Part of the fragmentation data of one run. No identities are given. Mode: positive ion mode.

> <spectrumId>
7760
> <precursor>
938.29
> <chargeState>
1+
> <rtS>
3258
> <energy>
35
• 265.13/2%
• 267.09/16%
• 281.10/20%
• 282.09/3%
• 297.06/3%
• 325.01/27%
• 326.11/6%
• 327.16/5%
• 341.01/46%
• 342.10/9%
• 355.03/61%
• 356.02/11%
• 358.30/4%
• 370.18/3%
• 370.92/40%
• 372.02/5%
• 428.91/100%
• 429.98/18%
• 444.83/38%
• 445.94/3%
• 502.91/15%
• 503.94/4%
• 518.87/9%
• 519.95/3%
• 865.39/3%
• 887.95/2%
• 888.62/3%
• 889.46/4%
//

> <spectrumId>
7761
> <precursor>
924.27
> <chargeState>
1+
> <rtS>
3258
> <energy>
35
• 265.14/8%
• 266.99/16%
• 281.10/46%
• 297.04/6%
• 298.96/7%
• 325.26/18%
• 341.12/49%
• 355.11/100%
• 358.82/10%
• 368.96/12%
• 371.02/31%
• 415.08/6%
• 428.90/97%
• 444.90/19%
• 519.00/7%
• 577.29/22%
• 625.44/12%
• 643.58/7%
• 650.76/16%
• 678.52/8%
• 750.49/10%
• 812.51/9%
• 838.33/9%
• 872.30/6%
• 887.97/79%
• 888.68/39%
• 905.15/8%
• 905.81/8%
//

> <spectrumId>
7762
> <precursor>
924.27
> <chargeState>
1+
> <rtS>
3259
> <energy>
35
• 267.05/4%
• 281.12/12%
• 296.94/2%
• 325.08/11%
• 326.13/3%
• 340.95/30%
• 354.98/36%
• 356.06/16%
• 371.01/19%
• 372.48/5%
• 403.51/3%
• 404.32/2%
• 428.94/100%
• 430.02/20%
• 444.79/11%
• 445.97/7%
• 502.92/8%
• 503.97/6%
• 529.51/3%
• 650.63/8%
• 653.82/3%
• 730.58/2%
• 781.68/6%
• 839.57/4%
• 856.36/3%
• 888.39/40%
• 889.52/25%
• 906.47/2%
//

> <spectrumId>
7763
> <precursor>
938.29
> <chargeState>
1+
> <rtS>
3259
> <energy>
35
• 265.20/3%
• 267.16/10%
• 281.10/23%
• 282.04/2%
• 294.73/3%
• 296.96/4%
• 325.07/27%
• 326.05/5%
• 327.12/4%
• 341.05/47%
• 342.17/18%
• 355.03/64%
• 356.10/13%
• 358.76/3%
• 370.90/44%
• 371.91/7%
• 428.93/100%
• 429.97/23%
• 444.92/33%
• 445.95/8%
• 502.90/8%
• 504.06/2%
• 518.92/8%
• 651.32/2%
• 853.48/2%
• 887.07/2%
• 888.60/14%
• 889.30/2%
//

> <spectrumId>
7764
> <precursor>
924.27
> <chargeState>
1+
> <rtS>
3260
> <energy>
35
• 267.02/15%
• 281.13/11%
• 282.12/7%
• 283.17/8%
• 325.98/8%
• 327.19/5%
• 341.27/27%
• 342.29/13%
• 355.12/51%
• 356.13/31%
• 358.62/6%
• 371.04/36%
• 429.00/57%
• 430.00/79%
• 431.10/23%
• 444.45/7%
• 445.22/7%
• 446.02/13%
• 446.91/11%
• 504.11/7%
• 518.59/11%
• 593.37/16%
• 613.44/6%
• 637.80/7%
• 833.87/7%
• 865.80/5%
• 889.60/100%
• 890.54/24%
//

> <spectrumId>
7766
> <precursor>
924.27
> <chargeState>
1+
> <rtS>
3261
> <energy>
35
• 267.01/9%
• 281.15/17%
• 296.97/2%
• 325.07/10%
• 326.96/2%
• 341.02/27%
• 355.04/50%
• 358.36/3%
• 368.98/1%
• 370.32/1%
• 370.94/24%
• 415.10/2%
• 428.94/100%
• 429.85/2%
• 444.89/20%
• 502.88/11%
• 518.75/4%
• 576.16/1%
• 576.78/3%
• 592.87/1%
• 649.90/2%
• 650.55/4%
• 666.49/3%
• 872.00/2%
• 887.94/13%
• 888.64/39%
• 907.49/1%
//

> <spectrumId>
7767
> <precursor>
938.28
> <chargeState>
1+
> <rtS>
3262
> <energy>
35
• 265.03/2%
• 267.04/10%
• 281.18/34%
• 296.83/4%
• 325.07/29%
• 327.08/6%
• 341.12/52%
• 355.17/62%
• 358.16/4%
• 370.85/40%
• 415.09/2%
• 429.01/100%
• 444.78/36%
• 502.65/7%
• 503.29/4%
• 518.60/6%
• 592.35/2%
• 643.39/2%
• 650.65/2%
• 683.41/5%
• 685.24/2%
• 769.69/2%
• 841.28/2%
• 852.67/2%
• 879.67/2%
• 888.06/6%
• 888.73/9%
• 919.61/2%
//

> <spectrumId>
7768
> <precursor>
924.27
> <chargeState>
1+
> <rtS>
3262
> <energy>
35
• 267.02/17%
• 281.07/19%
• 325.15/8%
• 326.09/5%
• 340.87/24%
• 342.00/9%
• 355.07/39%
• 356.05/7%
• 358.67/4%
• 370.90/17%
• 381.42/4%
• 418.57/5%
• 429.00/100%
• 430.01/36%
• 444.81/15%
• 445.87/17%
• 502.79/11%
• 545.80/4%
• 599.29/3%
• 615.42/4%
• 650.47/8%
• 763.11/3%
• 840.88/3%
• 871.70/6%
• 888.34/53%
• 889.09/32%
• 889.89/14%
• 906.47/6%
//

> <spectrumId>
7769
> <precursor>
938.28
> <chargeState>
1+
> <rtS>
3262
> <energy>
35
• 267.09/15%
• 281.12/24%
• 295.13/2%
• 325.09/21%
• 326.03/6%
• 327.06/3%
• 339.25/2%
• 341.04/48%
• 342.04/8%
• 355.03/57%
• 356.10/12%
• 358.17/1%
• 358.88/2%
• 370.90/37%
• 371.96/8%
• 428.97/100%
• 429.97/15%
• 444.19/4%
• 444.91/22%
• 446.06/8%
• 502.77/17%
• 503.60/2%
• 504.26/2%
• 517.93/2%
• 518.85/4%
• 577.22/1%
• 888.44/6%
• 889.38/6%
//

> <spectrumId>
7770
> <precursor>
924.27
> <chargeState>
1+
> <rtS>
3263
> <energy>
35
• 268.07/8%
• 281.14/27%
• 281.85/9%
• 325.16/5%
• 326.14/10%
• 340.95/28%
• 342.01/19%
• 343.09/6%
• 355.13/45%
• 356.05/9%
• 357.04/10%
• 370.77/17%
• 372.00/9%
• 373.14/6%
• 428.92/79%
• 430.02/89%
• 430.94/11%
• 444.03/4%
• 445.01/10%
• 445.98/15%
• 502.14/7%
• 503.03/8%
• 503.97/6%
• 518.87/17%
• 651.01/4%
• 725.57/6%
• 889.47/100%
• 890.42/22%
//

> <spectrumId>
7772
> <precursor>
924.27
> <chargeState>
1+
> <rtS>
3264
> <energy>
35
• 265.12/1%
• 267.14/6%
• 281.04/15%
• 325.03/14%
• 341.11/22%
• 355.08/52%
• 358.60/3%
• 370.32/1%
• 371.00/19%
• 415.02/1%
• 428.92/100%
• 445.00/21%
• 502.83/11%
• 518.92/5%
• 576.43/2%
• 649.76/2%
• 650.60/6%
• 666.44/2%
• 872.47/1%
• 887.39/3%
• 888.44/49%
• 889.57/1%
//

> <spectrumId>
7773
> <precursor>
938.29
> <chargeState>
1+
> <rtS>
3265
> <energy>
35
• 265.09/2%
• 267.02/13%
• 281.13/30%
• 283.10/1%
• 294.91/1%
• 297.08/1%
• 325.09/31%
• 327.09/7%
• 341.10/50%
• 355.11/74%
• 358.63/1%
• 365.20/2%
• 370.90/38%
• 415.01/4%
• 429.02/100%
• 444.83/26%
• 502.78/5%
• 518.84/2%
• 523.60/1%
• 525.31/2%
• 528.49/1%
• 577.15/2%
• 811.30/1%
• 842.42/2%
• 855.08/1%
• 887.88/2%
• 888.70/1%
• 920.66/3%
//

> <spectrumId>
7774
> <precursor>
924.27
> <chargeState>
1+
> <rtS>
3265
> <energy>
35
• 266.84/7%
• 281.18/21%
• 298.84/6%
• 321.07/5%
• 325.12/19%
• 326.15/7%
• 341.05/53%
• 342.03/8%
• 355.08/57%
• 356.22/15%
• 370.80/22%
• 400.19/4%
• 428.39/16%
• 429.06/100%
• 430.00/14%
• 444.79/13%
• 445.42/8%
• 461.85/4%
• 502.77/9%
• 519.00/5%
• 583.31/4%
• 601.91/5%
• 650.53/10%
• 666.73/4%
• 797.76/4%
• 813.55/5%
• 888.30/94%
• 889.74/26%
//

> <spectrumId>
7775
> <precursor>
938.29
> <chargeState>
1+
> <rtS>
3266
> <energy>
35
• 267.00/10%
• 268.03/2%
• 281.08/26%
• 282.18/4%
• 296.94/4%
• 325.12/32%
• 326.25/5%
• 327.33/4%
• 341.03/56%
• 342.07/10%
• 355.05/68%
• 356.11/7%
• 358.03/2%
• 370.18/2%
• 370.93/44%
• 372.03/5%
• 415.00/4%
• 428.90/100%
• 430.03/20%
• 444.97/37%
• 445.84/6%
• 502.92/6%
• 518.73/6%
• 576.50/2%
• 577.25/2%
• 888.06/5%
• 888.74/9%
• 889.68/2%
//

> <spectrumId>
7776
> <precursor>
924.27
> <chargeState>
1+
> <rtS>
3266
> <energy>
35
• 267.07/5%
• 281.24/10%
• 325.14/16%
• 327.03/5%
• 340.98/27%
• 342.17/13%
• 355.10/55%
• 356.14/28%
• 356.95/20%
• 359.03/6%
• 371.06/17%
• 371.90/16%
• 429.19/77%
• 430.14/56%
• 431.05/11%
• 444.95/12%
• 446.13/5%
• 502.34/5%
• 503.94/10%
• 519.85/7%
• 587.46/5%
• 629.61/4%
• 653.68/10%
• 755.23/5%
• 757.12/7%
• 889.37/100%
• 890.31/19%
• 908.37/8%
//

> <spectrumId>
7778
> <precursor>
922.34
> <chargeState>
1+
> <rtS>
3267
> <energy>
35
• 267.03/6%
• 281.18/18%
• 325.12/9%
• 327.06/2%
• 341.10/22%
• 355.14/49%
• 358.42/5%
• 370.47/2%
• 371.07/15%
• 429.07/100%
• 444.92/20%
• 502.76/9%
• 518.88/6%
• 576.69/3%
• 592.66/1%
• 650.32/5%
• 887.78/7%
• 888.50/48%
//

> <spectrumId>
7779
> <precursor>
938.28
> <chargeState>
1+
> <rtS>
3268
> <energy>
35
• 265.13/3%
• 267.13/12%
• 281.05/22%
• 294.98/2%
• 297.08/1%
• 325.09/27%
• 327.06/3%
• 339.20/3%
• 341.06/41%
• 355.02/48%
• 355.64/2%
• 358.38/4%
• 359.12/1%
• 370.90/40%
• 381.48/2%
• 401.29/1%
• 415.08/2%
• 429.04/100%
• 444.84/29%
• 502.91/12%
• 518.73/9%
• 595.05/1%
• 613.64/1%
• 642.94/1%
• 839.09/1%
• 870.43/1%
• 888.24/9%
• 888.93/4%
//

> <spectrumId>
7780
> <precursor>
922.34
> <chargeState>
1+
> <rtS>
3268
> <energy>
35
• 267.02/9%
• 267.95/2%
• 281.17/3%
• 297.07/3%
• 321.73/3%
• 325.14/8%
• 327.07/3%
• 341.10/9%
• 341.83/3%
• 355.08/46%
• 356.00/4%
• 357.18/2%
• 358.49/5%
• 370.81/27%
• 414.96/2%
• 428.95/100%
• 429.96/10%
• 444.89/13%
• 462.73/4%
• 502.89/16%
• 518.49/10%
• 591.74/4%
• 650.26/3%
• 825.74/5%
• 857.69/3%
• 887.13/4%
• 888.45/62%
• 889.61/21%
//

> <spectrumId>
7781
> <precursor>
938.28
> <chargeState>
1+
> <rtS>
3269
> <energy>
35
• 265.13/2%
• 267.07/18%
• 281.12/26%
• 282.14/3%
• 295.16/2%
• 298.48/2%
• 324.96/32%
• 326.10/8%
• 327.19/4%
• 341.10/48%
• 342.04/7%
• 355.02/56%
• 356.14/10%
• 358.27/4%
• 370.91/39%
• 371.98/5%
• 414.84/5%
• 428.99/100%
• 430.05/22%
• 444.92/31%
• 445.85/8%
• 502.93/11%
• 504.01/5%
• 518.78/6%
• 887.96/2%
• 888.57/8%
• 889.66/2%
• 921.50/2%
//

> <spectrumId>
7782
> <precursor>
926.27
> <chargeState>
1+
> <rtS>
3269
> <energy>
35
• 267.04/16%
• 281.22/17%
• 281.95/9%
• 299.13/8%
• 325.19/18%
• 327.13/8%
• 341.00/29%
• 341.94/12%
• 343.07/8%
• 355.01/29%
• 356.15/34%
• 357.28/11%
• 370.99/33%
• 372.09/13%
• 373.08/12%
• 429.00/100%
• 430.02/66%
• 431.00/17%
• 444.94/15%
• 445.89/25%
• 503.83/8%
• 518.80/13%
• 844.40/7%
• 866.57/9%
• 889.54/87%
• 890.45/11%
• 906.98/10%
• 907.82/18%
//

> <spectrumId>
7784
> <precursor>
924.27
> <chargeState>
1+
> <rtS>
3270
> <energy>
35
• 265.08/1%
• 266.98/11%
• 281.17/16%
• 284.89/1%
• 297.04/1%
• 298.78/1%
• 325.11/13%
• 327.03/2%
• 341.11/24%
• 355.13/59%
• 358.50/4%
• 370.89/24%
• 428.93/100%
• 430.33/2%
• 444.85/22%
• 502.37/2%
• 503.02/9%
• 518.63/9%
• 576.18/3%
• 577.01/2%
• 649.89/4%
• 650.51/5%
• 872.61/1%
• 887.84/16%
• 888.56/40%
• 889.46/1%
• 906.77/2%
//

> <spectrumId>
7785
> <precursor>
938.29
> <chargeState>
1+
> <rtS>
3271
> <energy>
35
• 266.94/12%
• 281.07/20%
• 296.86/2%
• 298.55/2%
• 325.21/35%
• 327.01/3%
• 341.11/57%
• 355.14/81%
• 358.39/6%
• 370.92/64%
• 381.86/2%
• 414.92/7%
• 428.92/100%
• 433.39/2%
• 444.94/46%
• 489.06/2%
• 502.94/8%
• 518.81/10%
• 592.50/2%
• 654.64/2%
• 683.42/1%
• 723.38/2%
• 838.69/2%
• 870.35/2%
• 887.93/8%
• 888.75/21%
• 901.47/3%
• 919.45/2%
//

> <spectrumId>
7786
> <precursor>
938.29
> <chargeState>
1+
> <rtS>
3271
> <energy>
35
• 267.07/9%
• 268.08/1%
• 281.18/27%
• 282.17/2%
• 297.16/3%
• 325.02/32%
• 325.96/7%
• 326.98/4%
• 341.06/59%
• 341.99/6%
• 355.05/68%
• 355.93/15%
• 358.66/3%
• 370.91/57%
• 371.96/7%
• 415.07/4%
• 428.97/100%
• 429.95/26%
• 444.89/42%
• 445.78/6%
• 503.12/6%
• 504.06/3%
• 518.90/4%
• 519.63/2%
• 592.74/3%
• 650.69/2%
• 888.51/11%
• 889.36/10%
//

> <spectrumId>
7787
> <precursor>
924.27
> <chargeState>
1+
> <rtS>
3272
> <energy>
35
• 281.21/10%
• 296.91/7%
• 325.26/12%
• 341.09/19%
• 342.14/5%
• 355.14/33%
• 356.15/8%
• 370.87/18%
• 371.49/2%
• 428.95/100%
• 430.08/18%
• 445.03/23%
• 445.73/4%
• 502.73/4%
• 503.93/3%
• 518.74/4%
• 589.45/3%
• 604.18/2%
• 650.80/4%
• 714.66/3%
• 833.60/2%
• 867.41/3%
• 870.59/4%
• 871.40/7%
• 873.20/3%
• 887.97/16%
• 888.65/43%
• 889.82/10%
//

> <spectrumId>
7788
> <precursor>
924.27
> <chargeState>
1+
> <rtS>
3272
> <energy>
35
• 267.19/10%
• 281.16/17%
• 325.09/25%
• 325.98/6%
• 340.99/27%
• 342.13/13%
• 355.12/33%
• 356.21/27%
• 357.18/6%
• 371.14/7%
• 372.08/18%
• 417.10/10%
• 428.88/90%
• 429.91/63%
• 430.92/9%
• 431.52/5%
• 444.90/12%
• 445.98/26%
• 577.31/7%
• 578.06/5%
• 650.93/9%
• 652.63/7%
• 770.32/7%
• 784.47/7%
• 873.04/9%
• 889.37/100%
• 890.32/46%
• 891.09/7%
//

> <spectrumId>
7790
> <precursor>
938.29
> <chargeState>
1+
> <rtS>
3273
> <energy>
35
• 265.17/2%
• 267.01/9%
• 281.13/18%
• 296.89/2%
• 325.09/22%
• 326.03/4%
• 327.20/3%
• 341.04/42%
• 341.97/7%
• 355.10/61%
• 356.03/6%
• 358.64/3%
• 370.92/37%
• 372.09/6%
• 414.97/3%
• 428.94/100%
• 430.16/14%
• 444.87/29%
• 445.87/4%
• 502.89/9%
• 518.66/10%
• 576.72/2%
• 659.89/2%
• 883.47/2%
• 887.76/4%
• 888.72/5%
• 889.82/3%
• 901.59/2%
//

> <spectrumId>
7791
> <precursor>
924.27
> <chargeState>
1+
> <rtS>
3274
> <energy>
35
• 267.15/10%
• 281.17/8%
• 325.32/11%
• 341.04/32%
• 355.12/37%
• 358.10/6%
• 370.93/24%
• 381.53/5%
• 428.85/100%
• 445.19/9%
• 523.27/8%
• 560.15/7%
• 565.77/6%
• 650.99/7%
• 653.03/9%
• 677.73/4%
• 714.14/4%
• 735.54/6%
• 780.78/4%
• 849.61/9%
• 861.82/9%
• 865.95/9%
• 872.68/6%
• 877.34/11%
• 888.08/25%
• 888.71/7%
• 905.25/10%
• 906.54/4%
//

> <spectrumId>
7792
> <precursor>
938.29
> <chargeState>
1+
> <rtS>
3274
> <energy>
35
• 266.97/12%
• 281.05/22%
• 282.19/5%
• 297.06/2%
• 325.03/28%
• 326.05/3%
• 327.13/3%
• 341.02/46%
• 342.07/7%
• 355.06/65%
• 356.20/9%
• 358.59/4%
• 370.80/39%
• 371.98/6%
• 428.93/100%
• 430.02/16%
• 444.88/36%
• 445.70/5%
• 502.95/7%
• 518.20/2%
• 518.85/6%
• 650.42/3%
• 681.70/1%
• 683.56/2%
• 876.44/2%
• 888.32/14%
• 889.09/3%
• 889.76/3%
//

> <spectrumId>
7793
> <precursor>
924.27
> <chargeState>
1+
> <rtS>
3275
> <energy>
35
• 264.91/6%
• 267.26/8%
• 268.11/9%
• 281.13/18%
• 341.11/21%
• 342.11/9%
• 344.49/6%
• 355.09/72%
• 356.13/16%
• 358.69/5%
• 371.10/38%
• 371.98/5%
• 429.02/100%
• 430.09/18%
• 444.96/26%
• 489.12/5%
• 503.24/5%
• 504.05/8%
• 541.01/5%
• 583.67/5%
• 613.17/5%
• 641.68/6%
• 649.56/4%
• 757.87/6%
• 866.88/9%
• 887.73/24%
• 888.57/38%
• 889.52/41%
//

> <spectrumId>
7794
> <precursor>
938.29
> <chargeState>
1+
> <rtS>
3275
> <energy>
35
• 266.23/5%
• 267.08/10%
• 268.06/8%
• 281.15/31%
• 282.08/14%
• 282.96/5%
• 325.11/20%
• 326.09/14%
• 327.10/8%
• 341.04/51%
• 342.08/29%
• 355.06/68%
• 356.02/27%
• 357.01/16%
• 358.58/6%
• 359.62/5%
• 370.97/19%
• 372.01/26%
• 429.02/100%
• 429.99/72%
• 430.98/22%
• 444.92/46%
• 445.85/25%
• 446.98/14%
• 502.64/8%
• 503.77/8%
• 519.27/12%
• 889.44/14%
//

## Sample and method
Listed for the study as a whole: Physcomitrium patens, blank sample
Mass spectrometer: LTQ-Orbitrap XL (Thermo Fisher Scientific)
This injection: strain: Gransden; tissue: gametophore; treatment: control; organism: Physcomitrium patens
Project: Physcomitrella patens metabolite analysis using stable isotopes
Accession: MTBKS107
